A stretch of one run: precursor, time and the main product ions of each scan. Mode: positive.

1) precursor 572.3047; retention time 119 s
165.0640   109 / 229.1147   134 / 298.1416   97 / 355.1107   180 / 356.2215   83 / 416.2148   156 / 461.2752   93 / 569.2556   113 / 570.2137   87 / 572.3074   999

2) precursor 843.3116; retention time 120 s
286.1039   116 / 297.1175   110 / 377.1323   135 / 529.1913   168 / 547.1994   999 / 548.1952   233 / 825.3081   147 / 839.3577   215 / 840.3821   112 / 843.3163   590

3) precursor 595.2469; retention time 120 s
125.0734   81 / 193.0697   108 / 235.0827   471 / 236.0803   86 / 292.0996   394 / 377.1914   254 / 405.1902   96 / 454.1420   88 / 592.2797   96 / 595.2485   999

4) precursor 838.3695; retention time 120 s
169.0585   97 / 229.1189   152 / 258.1048   77 / 286.0931   100 / 377.1307   107 / 399.1945   92 / 401.1297   106 / 529.1872   94 / 547.2010   477 / 838.3694   999

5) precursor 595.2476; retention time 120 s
207.0852   47 / 217.0752   45 / 235.0811   371 / 292.1059   300 / 293.1080   39 / 377.1932   125 / 405.1866   123 / 520.2131   74 / 592.2653   49 / 595.2479   999

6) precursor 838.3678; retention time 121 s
229.1185   220 / 265.0937   51 / 399.1857   75 / 401.1346   81 / 423.1610   120 / 440.1955   106 / 547.2017   110 / 705.1768   51 / 834.3377   58 / 838.3771   999

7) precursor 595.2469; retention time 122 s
189.0794   61 / 190.0614   151 / 235.0817   591 / 236.0859   136 / 264.1111   76 / 292.1015   421 / 377.1932   181 / 405.1876   120 / 520.2169   60 / 595.2451   999

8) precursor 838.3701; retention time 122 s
143.0804   27 / 171.0740   45 / 197.1038   40 / 229.1164   150 / 238.0827   27 / 286.1418   44 / 423.1589   35 / 440.1871   57 / 547.1962   73 / 838.3698   999

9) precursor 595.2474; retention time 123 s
190.0607   92 / 191.0639   62 / 235.0817   580 / 236.0846   70 / 264.1078   76 / 292.1032   477 / 293.1067   66 / 377.1929   174 / 405.1852   111 / 595.2451   999

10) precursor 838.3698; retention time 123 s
171.0786   27 / 227.0655   55 / 229.1181   98 / 265.0953   23 / 286.1345   34 / 399.1910   38 / 423.1622   46 / 440.1943   32 / 836.2830   25 / 838.3705   999

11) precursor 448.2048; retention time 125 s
127.0877   44 / 146.0593   38 / 169.0997   64 / 183.1087   42 / 201.0690   39 / 276.1320   36 / 279.1366   61 / 306.1324   40 / 330.1633   51 / 448.2037   999

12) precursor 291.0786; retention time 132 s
84.0789   33 / 86.0957   50 / 231.0831   138 / 247.1030   35 / 289.0889   999

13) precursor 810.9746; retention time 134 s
126.0542   135 / 128.0700   272 / 138.0540   377 / 168.0660   211 / 170.0813   601 / 188.0910   999 / 204.0868   127 / 218.0647   180 / 421.1488   201 / 608.2294   415

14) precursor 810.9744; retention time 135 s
126.0536   216 / 128.0696   270 / 138.0540   489 / 168.0647   233 / 170.0804   607 / 188.0911   999 / 218.0643   212 / 421.1436   159 / 608.2306   699 / 609.2318   226

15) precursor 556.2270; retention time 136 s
235.0830   466 / 271.0878   507 / 286.1408   322 / 383.1898   715 / 423.1978   670 / 424.2019   230 / 441.1588   303 / 553.2151   198 / 554.2433   335 / 556.2313   999

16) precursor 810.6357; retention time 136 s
126.0545   373 / 128.0699   356 / 138.0536   431 / 168.0664   316 / 170.0805   603 / 188.0910   999 / 403.1366   257 / 405.1532   251 / 421.1465   222 / 608.2318   251

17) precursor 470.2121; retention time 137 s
86.0951   368 / 241.0824   148 / 305.1544   261 / 349.1804   150 / 447.6975   170 / 461.7012   999 / 462.1984   276 / 467.2107   641 / 468.1781   155 / 468.2135   303

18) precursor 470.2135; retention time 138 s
102.0566   335 / 183.1130   333 / 305.1568   285 / 452.6953   569 / 461.2067   439 / 461.6958   576 / 462.2033   578 / 467.2118   999 / 468.2166   648 / 470.2163   865

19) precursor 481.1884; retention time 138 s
305.1562   999 / 306.1608   226 / 338.1511   34 / 478.2064   48 / 478.2326   52 / 479.1768   54 / 479.2584   32 / 481.1892   705

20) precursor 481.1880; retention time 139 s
116.0697   25 / 126.0898   46 / 132.0655   32 / 229.1221   30 / 305.1560   659 / 306.1595   178 / 478.1913   83 / 479.1669   84 / 479.2386   20 / 481.1891   999

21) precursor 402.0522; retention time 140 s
125.0026   256 / 126.0117   855 / 156.0279   283 / 201.1171   310 / 227.1423   999 / 259.0325   530 / 280.0859   490 / 283.1764   530 / 314.0755   551 / 358.0713   509

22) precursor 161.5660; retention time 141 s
100.9881   128 / 113.0379   59 / 119.0024   59 / 126.0436   761 / 135.0457   174 / 137.0128   53 / 139.0510   999 / 140.0491   60 / 145.0190   137 / 148.0560   261

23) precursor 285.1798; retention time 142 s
89.0590   999 / 90.0624   149 / 133.0849   794 / 134.0884   212 / 177.1115   254 / 178.1150   116 / 195.1212   53 / 239.1480   56 / 283.1743   503 / 285.1788   81

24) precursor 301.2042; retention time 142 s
89.0590   266 / 133.0850   260 / 161.0644   63 / 177.1113   140 / 283.1744   999 / 284.1781   118

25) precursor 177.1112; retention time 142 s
89.0580   713 / 148.0909   53 / 177.1090   999

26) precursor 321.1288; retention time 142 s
261.1301   72 / 319.1356   999 / 321.1309   137

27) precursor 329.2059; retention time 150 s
89.0588   913 / 90.0623   59 / 133.0849   894 / 134.0882   103 / 177.1111   425 / 178.1145   66 / 221.1373   89 / 239.1477   86 / 283.1740   94 / 327.2004   999

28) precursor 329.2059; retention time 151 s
89.0589   999 / 90.0623   67 / 133.0850   922 / 134.0883   114 / 177.1110   469 / 178.1143   69 / 221.1373   105 / 239.1477   97 / 283.1743   105 / 327.2005   996

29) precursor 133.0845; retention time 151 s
86.0571   165 / 89.0602   999 / 133.0860   586

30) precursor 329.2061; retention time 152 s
89.0589   868 / 90.0624   59 / 133.0849   870 / 134.0883   103 / 177.1112   414 / 178.1146   57 / 221.1373   90 / 239.1480   76 / 283.1742   92 / 327.2005   999

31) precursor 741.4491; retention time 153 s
116.0702   90 / 183.1112   75 / 201.1224   88 / 215.1376   74 / 282.1807   294 / 300.1914   165 / 379.1250   45 / 415.2550   999 / 416.2569   239 / 417.2616   35

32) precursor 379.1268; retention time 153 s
207.0547   107 / 221.0672   68 / 233.0701   77 / 247.0855   60 / 251.0772   105 / 277.0945   116 / 292.0587   64 / 319.1360   175 / 377.1408   917 / 379.1267   999

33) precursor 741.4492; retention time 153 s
116.0691   89 / 183.1124   83 / 201.1226   98 / 215.1389   58 / 282.1803   315 / 283.1855   55 / 300.1914   148 / 415.2539   999 / 416.2576   211 / 417.2592   46

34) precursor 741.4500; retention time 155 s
116.0695   121 / 173.1275   45 / 183.1111   93 / 201.1230   133 / 215.1368   82 / 282.1801   420 / 283.1841   50 / 300.1908   186 / 415.2543   999 / 416.2579   260

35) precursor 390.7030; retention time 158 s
89.0591   304 / 133.0852   312 / 177.1113   177 / 205.0905   415 / 221.1371   53 / 327.2008   38 / 371.2274   999 / 372.2302   276 / 373.2326   56 / 388.2547   167

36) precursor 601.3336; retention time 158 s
133.0841   71 / 158.0958   321 / 159.1001   52 / 188.0709   83 / 214.0863   176 / 231.1118   999 / 232.1149   133 / 232.1548   82 / 371.2277   494 / 372.2278   83

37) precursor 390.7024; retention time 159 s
89.0591   320 / 133.0850   373 / 177.1113   223 / 205.0907   415 / 221.1370   56 / 327.2001   41 / 371.2271   999 / 372.2304   288 / 373.2324   65 / 388.2538   158

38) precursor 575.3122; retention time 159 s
183.0771   45 / 205.0905   999 / 206.0923   37 / 390.2012   111 / 390.7028   44

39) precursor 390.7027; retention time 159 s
89.0590   336 / 133.0849   393 / 134.0881   44 / 177.1112   214 / 205.0903   427 / 221.1373   60 / 371.2270   999 / 372.2304   303 / 373.2325   60 / 388.2536   168

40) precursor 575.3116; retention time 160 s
183.0774   51 / 205.0904   999 / 206.0917   40 / 390.2007   139 / 390.7036   52 / 415.2536   31

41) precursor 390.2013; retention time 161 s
89.0590   381 / 133.0850   393 / 177.1117   188 / 205.0906   302 / 221.1371   55 / 283.1748   36 / 371.2273   999 / 372.2306   240 / 373.2320   46 / 388.2544   157

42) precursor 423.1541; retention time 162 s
189.0419   49 / 207.0548   37 / 233.0700   33 / 251.0783   31 / 305.1572   35 / 363.1611   148 / 364.1648   35 / 421.1674   999 / 423.1548   647

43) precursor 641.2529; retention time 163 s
89.0591   167 / 133.0852   237 / 156.0108   94 / 177.1116   88 / 271.0306   110 / 371.2267   999 / 372.2306   167

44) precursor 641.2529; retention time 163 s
89.0591   172 / 133.0851   213 / 156.0110   127 / 177.1108   120 / 271.0312   115 / 371.2270   999 / 372.2300   159 / 373.2323   31

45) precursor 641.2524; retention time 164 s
205.0906   37 / 227.1036   999 / 228.1054   50 / 434.2288   104 / 434.7295   46

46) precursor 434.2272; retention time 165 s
89.0590   331 / 133.0850   390 / 177.1112   210 / 221.1374   74 / 227.1037   278 / 371.2275   35 / 415.2532   999 / 416.2566   240 / 417.2594   59 / 432.2798   316

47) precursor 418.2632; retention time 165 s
89.0590   999 / 90.0623   225 / 133.0850   923 / 134.0884   376 / 177.1112   424 / 178.1146   260 / 221.1371   98 / 222.1407   94 / 415.2530   118 / 416.2567   888

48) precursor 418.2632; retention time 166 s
89.0589   995 / 90.0624   238 / 133.0850   999 / 134.0883   417 / 177.1109   503 / 178.1145   301 / 221.1373   125 / 222.1406   106 / 415.2534   171 / 416.2567   983

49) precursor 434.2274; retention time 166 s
89.0591   451 / 133.0849   450 / 177.1110   224 / 221.1377   68 / 227.1036   246 / 371.2279   34 / 415.2532   999 / 416.2571   217 / 417.2588   53 / 432.2795   301

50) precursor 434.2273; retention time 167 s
89.0589   345 / 133.0850   399 / 177.1112   227 / 221.1372   78 / 227.1031   247 / 371.2279   39 / 415.2533   999 / 416.2569   253 / 417.2589   54 / 432.2796   326

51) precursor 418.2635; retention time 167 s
89.0589   999 / 90.0622   237 / 133.0850   980 / 134.0884   403 / 177.1111   448 / 178.1145   276 / 221.1370   112 / 222.1407   105 / 415.2528   127 / 416.2566   959

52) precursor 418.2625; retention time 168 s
89.0589   999 / 90.0623   227 / 133.0849   969 / 134.0883   390 / 177.1110   427 / 178.1146   279 / 221.1375   109 / 222.1405   90 / 415.2529   130 / 416.2568   966

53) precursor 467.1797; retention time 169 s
207.0527   64 / 233.0693   65 / 249.0397   24 / 251.0793   76 / 277.0935   45 / 365.1476   60 / 407.1869   92 / 408.1915   25 / 465.1953   397 / 467.1807   999

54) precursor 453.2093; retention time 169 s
393.2080   130 / 451.2145   999 / 453.2104   199

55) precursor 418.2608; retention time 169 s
89.0589   999 / 90.0623   241 / 133.0850   969 / 134.0885   375 / 177.1111   416 / 178.1143   265 / 221.1373   98 / 372.2307   77 / 415.2542   117 / 416.2572   911

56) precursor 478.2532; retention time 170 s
89.0590   450 / 133.0851   481 / 177.1112   236 / 221.1373   83 / 249.1167   300 / 415.2531   41 / 459.2797   999 / 460.2834   216 / 461.2865   44 / 476.3058   498

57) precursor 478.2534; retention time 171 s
89.0588   333 / 133.0849   378 / 177.1113   223 / 221.1373   90 / 249.1167   224 / 265.1635   48 / 459.2798   999 / 460.2826   235 / 461.2847   51 / 476.3062   525

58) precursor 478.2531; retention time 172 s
89.0588   350 / 133.0849   399 / 177.1111   227 / 221.1369   81 / 249.1165   255 / 265.1638   47 / 459.2790   999 / 460.2826   220 / 461.2841   46 / 476.3057   527

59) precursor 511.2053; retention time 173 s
189.0442   57 / 207.0510   61 / 233.0686   118 / 249.0392   32 / 251.0794   102 / 277.0939   61 / 293.0662   32 / 381.1155   29 / 409.1753   47 / 511.2067   999

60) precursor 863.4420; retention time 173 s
133.0863   209 / 177.1113   94 / 253.0964   999 / 254.1003   97 / 329.1120   544 / 330.1160   97 / 405.1650   97 / 459.2799   465 / 460.2807   185 / 863.4336   270

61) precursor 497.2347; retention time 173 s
437.2351   101 / 495.2405   999 / 497.2355   429

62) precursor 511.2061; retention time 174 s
145.0159   42 / 189.0422   47 / 207.0517   45 / 233.0686   62 / 251.0777   51 / 277.0899   32 / 336.0824   28 / 469.1710   29 / 509.2180   110 / 511.2054   999

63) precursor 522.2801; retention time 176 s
89.0589   364 / 133.0849   430 / 177.1111   218 / 221.1373   83 / 265.1638   49 / 271.1293   299 / 503.3058   999 / 504.3092   231 / 505.3111   54 / 520.3323   884

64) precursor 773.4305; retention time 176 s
249.1173   39 / 271.1297   999 / 272.1325   65 / 522.2803   106 / 522.7814   57

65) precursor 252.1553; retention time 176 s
80.0542   260 / 89.0588   999 / 102.0659   407 / 107.0716   54 / 124.0803   149 / 133.0844   780 / 146.0927   57 / 155.0997   113 / 177.1102   352 / 239.1526   59

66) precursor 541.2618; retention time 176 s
89.0589   10 / 111.0425   7 / 115.0486   7 / 230.9061   7 / 309.2335   6 / 313.6938   9 / 436.8564   8 / 505.3018   8 / 539.3013   8 / 541.2612   999

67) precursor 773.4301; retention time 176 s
249.1171   35 / 271.1298   999 / 272.1317   66 / 522.2805   137 / 522.7814   73

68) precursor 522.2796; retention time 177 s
89.0590   414 / 133.0849   478 / 177.1113   228 / 221.1362   77 / 265.1628   48 / 271.1297   293 / 503.3061   999 / 504.3095   217 / 505.3119   49 / 520.3325   908

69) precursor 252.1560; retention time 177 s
80.0541   381 / 89.0596   999 / 90.0633   107 / 102.0675   279 / 111.0714   90 / 124.0796   350 / 133.0854   997 / 146.0931   138 / 155.0962   72 / 177.1114   246

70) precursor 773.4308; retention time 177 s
249.1165   33 / 271.1296   999 / 272.1325   59 / 522.2802   136 / 522.7817   77

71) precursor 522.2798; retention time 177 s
89.0589   512 / 133.0850   523 / 177.1112   222 / 221.1372   77 / 265.1633   40 / 271.1302   312 / 503.3058   999 / 504.3093   228 / 505.3121   46 / 520.3322   896

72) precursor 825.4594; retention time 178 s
89.0585   170 / 133.0853   233 / 134.0900   32 / 164.0702   67 / 177.1114   123 / 182.0821   113 / 320.1598   35 / 503.3068   999 / 504.3099   242 / 505.3065   48

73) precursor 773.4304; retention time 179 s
249.1166   39 / 271.1296   999 / 272.1321   56 / 522.2795   102 / 522.7820   52

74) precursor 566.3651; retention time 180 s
89.0590   339 / 133.0850   373 / 177.1114   163 / 221.1376   54 / 293.1431   283 / 547.3328   704 / 548.3361   175 / 549.3387   41 / 564.3591   999 / 566.3654   54

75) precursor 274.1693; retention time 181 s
80.0545   225 / 89.0590   999 / 90.0624   70 / 102.0667   260 / 111.0734   87 / 124.0804   269 / 133.0849   939 / 146.0936   120 / 155.0985   228 / 177.1110   280

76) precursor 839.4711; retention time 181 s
271.1299   39 / 293.1432   999 / 294.1459   72 / 566.3080   131 / 566.8091   79 / 567.3096   34

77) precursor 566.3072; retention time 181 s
87.0430   36 / 89.0590   428 / 133.0851   440 / 177.1112   176 / 221.1371   42 / 293.1428   272 / 547.3323   674 / 548.3348   169 / 549.3386   41 / 564.3589   999

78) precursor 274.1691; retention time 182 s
80.0539   281 / 89.0588   999 / 90.0624   73 / 102.0673   298 / 111.0731   68 / 124.0801   245 / 133.0851   823 / 146.0944   121 / 155.0984   203 / 177.1118   276

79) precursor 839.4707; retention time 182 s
293.1434   999 / 294.1454   66 / 566.3073   145 / 566.8083   78

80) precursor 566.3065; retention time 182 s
89.0589   389 / 133.0850   388 / 177.1112   171 / 221.1377   54 / 265.1638   33 / 293.1433   328 / 547.3323   704 / 548.3357   181 / 549.3372   44 / 564.3590   999

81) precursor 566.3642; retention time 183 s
89.0589   363 / 133.0850   394 / 177.1111   172 / 221.1375   59 / 293.1429   247 / 547.3320   708 / 548.3358   167 / 549.3361   39 / 564.3585   999 / 566.3640   57

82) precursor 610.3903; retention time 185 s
89.0589   314 / 133.0848   308 / 177.1110   136 / 221.1370   43 / 315.1556   261 / 315.6577   78 / 591.3580   467 / 592.3619   128 / 608.3847   999 / 610.3896   69

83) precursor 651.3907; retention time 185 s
89.0591   175 / 133.0847   203 / 177.1110   130 / 591.3572   999 / 592.3608   261 / 593.3647   55

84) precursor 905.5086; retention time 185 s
315.1558   999 / 315.6582   305 / 316.1588   57 / 610.3333   142 / 610.8350   90 / 611.3354   38

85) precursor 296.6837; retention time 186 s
80.0540   196 / 89.0589   999 / 102.0669   294 / 111.0720   60 / 124.0800   231 / 133.0851   839 / 146.0930   116 / 155.0983   196 / 177.1113   336 / 221.1379   63

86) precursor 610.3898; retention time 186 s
89.0589   293 / 133.0851   309 / 177.1110   132 / 221.1370   40 / 315.1555   261 / 315.6573   84 / 591.3581   498 / 592.3609   138 / 608.3854   999 / 610.3896   64

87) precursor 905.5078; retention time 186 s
293.1434   37 / 315.1563   999 / 315.6584   283 / 316.1591   70 / 317.1537   31 / 610.3333   112 / 610.8339   68 / 611.3380   38

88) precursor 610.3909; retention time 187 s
89.0590   316 / 133.0851   325 / 177.1112   133 / 221.1372   42 / 315.1562   231 / 315.6574   73 / 591.3588   466 / 592.3621   135 / 608.3855   999 / 610.3919   64

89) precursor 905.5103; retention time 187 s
315.1562   999 / 315.6580   281 / 316.1584   76 / 610.3339   127 / 610.8362   79 / 611.3343   38

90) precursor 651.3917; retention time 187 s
89.0588   290 / 133.0854   250 / 177.1110   137 / 221.1370   42 / 265.1643   32 / 591.3583   999 / 592.3616   283 / 593.3640   59

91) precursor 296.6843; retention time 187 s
80.0538   204 / 89.0590   999 / 102.0667   240 / 111.0718   60 / 124.0799   200 / 133.0849   839 / 146.0934   98 / 155.0984   233 / 177.1111   327 / 221.1389   57

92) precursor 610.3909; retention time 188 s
89.0589   312 / 133.0850   321 / 177.1111   133 / 221.1379   39 / 315.1561   180 / 315.6578   51 / 591.3583   476 / 592.3611   129 / 608.3852   999 / 610.3903   67

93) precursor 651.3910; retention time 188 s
89.0591   324 / 133.0848   294 / 177.1116   139 / 221.1354   39 / 353.2166   34 / 397.2415   35 / 591.3580   999 / 592.3610   315 / 593.3643   63 / 635.3849   40

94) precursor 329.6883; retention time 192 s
89.0591   999 / 122.0637   55 / 133.0851   406 / 134.0887   70 / 144.0764   427 / 166.0898   524 / 177.1108   264 / 188.1016   234 / 210.1159   93 / 283.1747   60

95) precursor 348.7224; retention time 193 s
80.0541   108 / 89.0588   999 / 124.0806   139 / 133.0852   947 / 144.0761   154 / 155.0987   261 / 166.0899   155 / 177.1109   539 / 199.1249   133 / 221.1369   181

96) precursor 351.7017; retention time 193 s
89.0589   999 / 133.0850   620 / 134.0891   45 / 144.0760   667 / 166.0896   655 / 177.1105   264 / 188.1025   329 / 210.1161   134 / 221.1377   114 / 232.1297   54

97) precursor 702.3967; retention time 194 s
359.1820   35 / 359.6837   31 / 699.4468   12 / 702.3969   999

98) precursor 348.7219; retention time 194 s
80.0540   127 / 89.0590   999 / 102.0669   126 / 133.0853   945 / 144.0761   177 / 155.0992   171 / 166.0896   137 / 177.1115   522 / 199.1251   118 / 221.1373   195

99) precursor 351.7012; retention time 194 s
89.0591   999 / 133.0847   542 / 134.0889   43 / 144.0764   569 / 166.0894   605 / 177.1110   269 / 188.1030   311 / 210.1159   128 / 221.1380   109 / 232.1293   62

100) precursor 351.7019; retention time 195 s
89.0590   999 / 90.0622   69 / 133.0849   614 / 144.0763   690 / 166.0892   610 / 177.1110   304 / 188.1022   390 / 210.1163   134 / 221.1374   102 / 232.1277   62

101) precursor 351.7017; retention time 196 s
89.0589   999 / 133.0851   708 / 134.0881   66 / 144.0764   611 / 166.0896   609 / 177.1107   296 / 188.1028   322 / 210.1155   169 / 221.1361   93 / 232.1291   83

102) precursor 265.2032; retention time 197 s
88.0750   36 / 112.1095   24 / 198.1564   57 / 206.1744   29 / 207.1615   75 / 215.1770   30 / 235.1749   207 / 244.1802   351 / 245.1841   29 / 265.2034   999

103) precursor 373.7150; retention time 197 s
89.0591   999 / 90.0628   65 / 133.0851   661 / 144.0762   606 / 166.0896   633 / 177.1114   314 / 188.1030   378 / 210.1165   178 / 221.1369   96 / 232.1286   94

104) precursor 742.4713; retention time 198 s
89.0589   211 / 133.0850   242 / 177.1115   97 / 381.1964   112 / 381.6977   34 / 723.4380   220 / 724.4419   78 / 740.4645   999 / 742.4703   104

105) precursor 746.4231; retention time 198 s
381.1950   31 / 381.6984   19 / 742.4685   13 / 743.4729   17 / 746.4240   999

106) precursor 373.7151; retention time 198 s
89.0590   999 / 133.0850   605 / 134.0883   67 / 144.0766   532 / 166.0894   575 / 177.1113   308 / 188.1024   385 / 210.1162   147 / 221.1377   87 / 232.1286   70

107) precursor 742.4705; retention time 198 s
87.0435   32 / 89.0590   214 / 133.0851   243 / 177.1114   100 / 381.1961   55 / 723.4384   210 / 724.4421   85 / 740.4648   999 / 742.4708   95

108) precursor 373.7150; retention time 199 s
89.0589   999 / 133.0852   698 / 134.0878   60 / 144.0765   577 / 166.0893   628 / 177.1106   323 / 188.1021   372 / 210.1157   168 / 221.1378   109 / 232.1298   95

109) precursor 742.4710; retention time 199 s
87.0433   30 / 89.0592   181 / 133.0852   222 / 177.1117   82 / 723.4388   208 / 724.4407   75 / 740.4648   999 / 742.4703   92

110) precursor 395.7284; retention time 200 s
89.0590   999 / 90.0622   81 / 133.0851   694 / 134.0881   73 / 144.0761   443 / 166.0894   445 / 177.1113   303 / 188.1030   321 / 210.1168   154 / 221.1372   97

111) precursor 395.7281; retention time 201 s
89.0591   999 / 133.0852   685 / 134.0884   93 / 144.0765   482 / 166.0895   557 / 177.1112   352 / 188.1026   402 / 210.1155   162 / 221.1368   112 / 232.1286   93

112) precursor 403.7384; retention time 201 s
89.0590   999 / 133.0847   752 / 144.0767   317 / 166.0892   454 / 177.1110   424 / 188.1027   404 / 210.1153   238 / 232.1282   216 / 384.2366   207 / 395.2276   411

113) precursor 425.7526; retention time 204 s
89.0590   999 / 133.0850   812 / 144.0764   258 / 166.0893   370 / 177.1114   464 / 188.1026   466 / 210.1154   271 / 232.1295   225 / 417.2401   532 / 417.7432   211

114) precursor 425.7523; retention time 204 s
89.0591   936 / 133.0848   999 / 144.0762   333 / 166.0894   431 / 177.1109   552 / 188.1032   424 / 210.1166   323 / 232.1290   294 / 417.2394   691 / 417.7422   232

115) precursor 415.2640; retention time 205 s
89.0588   999 / 133.0849   875 / 144.0766   170 / 155.0990   171 / 166.0898   161 / 177.1117   622 / 188.1030   143 / 199.1245   193 / 210.1158   118 / 221.1375   269

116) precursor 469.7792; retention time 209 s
89.0589   999 / 133.0850   840 / 144.0764   241 / 166.0887   382 / 177.1109   469 / 188.1027   388 / 221.1382   254 / 232.1289   344 / 461.2671   650 / 461.7686   253

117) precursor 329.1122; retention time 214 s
89.0594   132 / 124.0749   167 / 133.0853   141 / 198.0909   55 / 209.1055   53 / 225.1005   206 / 253.0958   999 / 254.0950   236 / 269.0911   60 / 329.1127   939

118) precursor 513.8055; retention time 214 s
89.0589   999 / 133.0854   855 / 177.1109   490 / 188.1022   300 / 210.1155   322 / 232.1295   305 / 502.8132   277 / 505.2953   821 / 505.7949   431 / 513.8009   422

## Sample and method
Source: Homo sapiens
MS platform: maXis impact HD
Method: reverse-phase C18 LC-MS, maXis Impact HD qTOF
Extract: 90% ethanol-water
Material: stool (fecal swab)
Dataset: American Gut Phase 1 - Metabolomics
Keywords: human, stool, fecal, metabolome
MassIVE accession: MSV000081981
